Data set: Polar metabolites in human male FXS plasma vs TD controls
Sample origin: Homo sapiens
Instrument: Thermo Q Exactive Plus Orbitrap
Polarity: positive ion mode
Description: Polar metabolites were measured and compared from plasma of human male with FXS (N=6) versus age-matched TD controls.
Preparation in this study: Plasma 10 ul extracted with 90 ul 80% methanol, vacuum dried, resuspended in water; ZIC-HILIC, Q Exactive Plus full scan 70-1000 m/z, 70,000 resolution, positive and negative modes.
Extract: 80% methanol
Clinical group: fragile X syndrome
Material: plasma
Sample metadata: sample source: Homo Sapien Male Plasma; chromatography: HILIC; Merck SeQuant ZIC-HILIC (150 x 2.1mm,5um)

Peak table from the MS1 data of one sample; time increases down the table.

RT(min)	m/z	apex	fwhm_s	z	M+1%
4.94	217.154	6.1e4	11	-	-
4.94	177.138	5.7e4	20	-	-
4.94	84.056	4.8e4	14	-	-
4.96	130.123	3.8e5	95	-	-
4.96	88.112	3.5e5	54	-	-
4.96	200.128	2.9e5	27	-	-
4.96	167.081	2.6e5	20	-	-
4.96	151.086	1.4e5	134	-	-
4.96	132.065	1.3e5	19	-	-
4.96	277.199	1.3e5	29	-	-
4.96	162.102	1.3e5	70	-	-
4.96	211.107	1.2e5	24	-	-
4.96	149.082	9.5e4	26	-	-
4.96	170.081	8.1e4	23	-	-
4.96	105.070	7.7e4	16	-	-
4.96	196.108	7.6e4	20	-	-
4.96	184.144	7.0e4	21	-	-
4.96	165.066	6.8e4	11	-	-
4.96	177.066	6.6e4	14	-	-
4.96	179.081	6.5e4	20	-	-
4.96	176.118	6.3e4	19	-	-
4.96	200.237	5.7e4	14	-	-
4.96	242.284	5.4e4	20	-	-
4.96	142.063	5.0e4	13	-	-
4.99	250.093	4.1e5	27	-	-
4.99	208.144	3.0e5	34	-	-
4.99	126.066	2.7e5	14	-	-
4.99	277.061	1.7e5	29	-	-
4.99	137.059	1.5e5	39	-	-
4.99	153.102	1.5e5	31	-	-
4.99	156.113	1.4e5	53	-	-
4.99	193.133	1.1e5	26	-	-
4.99	193.097	1.1e5	19	-	-
4.99	130.097	1.1e5	11	-	-
4.99	191.081	1.1e5	112	-	-
4.99	368.424	1.1e5	26	-	-
4.99	185.128	1.1e5	27	-	-
4.99	189.113	8.7e4	27	-	-
4.99	182.092	8.6e4	23	-	-
4.99	164.082	8.1e4	17	-	-
4.99	197.128	7.7e4	24	-	-
4.99	177.113	7.2e4	27	-	-
4.99	104.111	7.1e4	14	-	-
4.99	142.134	6.8e4	21	-	-
4.99	162.076	6.8e4	24	-	-
4.99	227.102	6.8e4	17	-	-
4.99	251.054	6.6e4	13	-	-
4.99	121.065	6.1e4	14	-	-
4.99	191.186	5.7e4	20	-	-
4.99	130.106	5.4e4	16	-	-
4.99	134.117	5.3e4	19	-	-
5.01	143.118	3.8e5	19	-	-
5.01	128.953	1.7e5	20	-	-
5.01	194.129	1.1e5	29	-	-
5.01	180.113	9.0e4	24	-	-
5.01	405.199	8.6e4	20	-	-
5.01	116.082	8.1e4	27	-	-
5.01	159.149	7.8e4	16	-	-
5.01	226.118	7.4e4	17	-	-
5.01	207.124	6.2e4	13	-	-
5.01	127.106	5.5e4	10	-	-
5.03	294.154	1.8e5	17	-	-
5.03	182.084	9.0e4	14	-	-
5.03	188.092	8.6e4	24	-	-
5.03	546.487	8.1e4	16	-	-
5.03	139.098	6.9e4	21	-	-
5.03	112.040	6.7e4	21	-	-
5.06	159.028	3.1e5	16	-	-
5.06	142.097	1.9e5	24	-	-
5.06	164.067	1.4e5	53	-	-
5.06	428.275	1.1e5	20	-	-
5.06	141.121	1.0e5	26	-	-
5.06	210.123	9.1e4	31	-	-
5.06	400.243	6.6e4	10	-	-
5.06	252.048	6.0e4	20	-	-
5.06	128.090	5.9e4	21	-	-
5.06	196.097	5.7e4	9	-	-
5.06	143.039	5.1e4	13	-	-
5.08	142.086	4.1e5	27	-	-
5.08	232.040	1.4e5	23	-	-
5.08	183.113	1.4e5	30	-	-
5.08	175.144	1.3e5	27	-	-
5.08	160.097	1.3e5	16	-	-
5.08	178.133	1.3e5	17	-	-
5.08	168.113	1.3e5	93	-	-
5.08	180.102	1.1e5	20	-	-
5.08	159.076	9.7e4	27	-	-
5.08	208.108	9.0e4	30	-	-
5.08	206.128	7.6e4	24	-	-
5.08	237.123	6.7e4	14	-	-
5.11	152.070	1.6e5	24	-	-
5.11	190.050	1.2e5	24	-	-
5.11	172.097	1.1e5	33	-	-
5.11	142.050	9.8e4	26	-	-
5.11	112.076	8.2e4	20	-	-
5.11	225.123	7.2e4	29	-	-
5.11	147.076	6.3e4	9	-	-
5.11	169.133	6.1e4	19	-	-
5.11	141.051	5.8e4	11	-	-
5.11	175.001	5.8e4	9	-	-
5.11	204.087	5.7e4	16	-	-
5.11	172.133	5.6e4	11	-	-
5.11	236.035	5.4e4	11	-	-
5.11	262.176	4.7e4	14	-	-
5.11	100.051	4.3e4	11	-	-
5.13	105.074	7.3e4	21	-	-
5.13	157.061	6.6e4	10	-	-
5.13	163.111	6.2e4	10	-	-
5.13	219.134	5.8e4	9	-	-
5.15	186.112	8.0e4	13	-	-
5.15	223.107	6.5e4	17	-	-
5.15	111.044	5.8e4	11	-	-
5.18	178.086	3.5e5	16	-	-
5.18	84.081	3.2e5	26	-	-
5.18	129.139	1.5e5	41	-	-
5.18	193.154	1.2e5	31	-	-
5.18	219.084	9.0e4	11	-	-
5.18	103.123	6.1e4	16	-	-
5.18	106.099	5.8e4	13	-	-
5.20	120.102	3.3e5	17	-	-
5.20	200.175	1.9e5	14	-	-
5.20	182.129	1.4e5	31	-	-
5.20	238.154	9.4e4	10	-	-
5.20	182.165	9.4e4	23	-	-
5.20	299.138	7.2e4	20	-	-
5.22	192.065	2.7e5	17	-	-
5.22	167.154	1.3e5	30	-	-
5.22	148.087	8.0e4	29	-	-
5.25	158.096	2.1e5	345	-	-
5.25	184.068	1.4e5	9	-	-
5.27	144.156	4.2e5	16	-	-
5.27	165.062	1.5e5	20	-	-
5.27	217.118	1.4e5	19	-	-
5.27	210.196	9.7e4	37	-	-
5.27	146.165	9.2e4	30	-	-
5.27	71.073	8.4e4	10	-	-
5.30	107.967	1.7e5	11	-	-
5.30	140.013	1.3e5	19	-	-
5.30	89.071	9.3e4	27	-	-
5.32	269.124	4.5e5	19	-	-
5.32	202.155	3.5e5	11	-	-
5.32	94.065	2.3e5	20	-	-
5.32	216.170	1.5e5	26	-	-
5.32	221.092	1.2e5	29	-	-
5.32	96.064	8.2e4	34	-	-
5.34	321.217	5.2e5	17	-	-
5.34	262.164	2.0e5	20	-	-
5.34	107.061	1.5e5	50	-	-
5.34	291.133	1.2e5	27	-	-
5.34	279.159	1.1e5	50	-	-
5.34	166.134	1.0e5	16	-	-
5.34	106.053	6.9e4	16	-	-
5.37	333.144	3.0e5	41	-	-
5.37	181.039	1.3e5	19	-	-
5.37	105.104	1.2e5	13	-	-
5.39	228.232	1.5e5	202	-	-
5.41	98.097	3.7e5	24	-	-
5.41	129.066	2.8e5	10	-	-
5.41	85.029	1.5e5	6	-	-
5.41	314.207	1.4e5	19	-	-
5.41	132.121	1.2e5	47	-	-
5.41	326.155	1.2e5	14	-	-
5.41	211.107	8.9e4	16	-	-
5.44	229.191	1.8e5	20	-	-
5.44	151.086	1.5e5	17	-	-
5.44	322.220	1.3e5	16	-	-
5.44	215.139	1.0e5	10	-	-
5.44	245.149	7.4e4	7	-	-
5.46	144.083	3.7e5	11	-	-
5.46	227.139	1.1e5	7	-	-
5.46	199.107	1.0e5	9	-	-
5.46	225.144	9.6e4	13	-	-
5.46	151.097	8.0e4	10	-	-
5.49	159.149	8.8e4	14	-	-
5.51	176.066	2.8e5	20	-	-
5.51	153.066	1.4e5	13	-	-
5.51	237.196	9.5e4	11	-	-
5.51	168.113	8.9e4	14	-	-
5.51	115.050	6.4e4	10	-	-
5.53	198.087	2.8e5	10	-	-
5.53	162.076	1.7e5	20	-	-
5.53	149.128	1.5e5	11	-	-
5.53	131.162	1.4e5	53	-	-
5.53	96.064	1.3e5	11	-	-
5.53	184.108	1.3e5	13	-	-
5.53	204.093	1.2e5	7	-	-
5.53	119.118	1.2e5	41	-	-
5.53	146.165	1.1e5	10	-	-
5.53	175.144	9.5e4	11	-	-
5.56	151.144	1.3e5	6	-	-
5.58	82.066	3.5e5	14	-	-
5.58	205.120	2.9e5	16	-	-
5.58	112.051	2.1e5	13	-	-
5.58	128.090	1.0e5	10	-	-
5.61	145.049	3.0e5	17	-	-
5.61	299.136	2.9e5	7	-	-
5.63	261.087	2.9e5	17	-	-
5.63	261.180	2.5e5	13	-	-
5.63	283.163	2.3e5	9	-	-
5.63	210.079	2.3e5	14	-	-
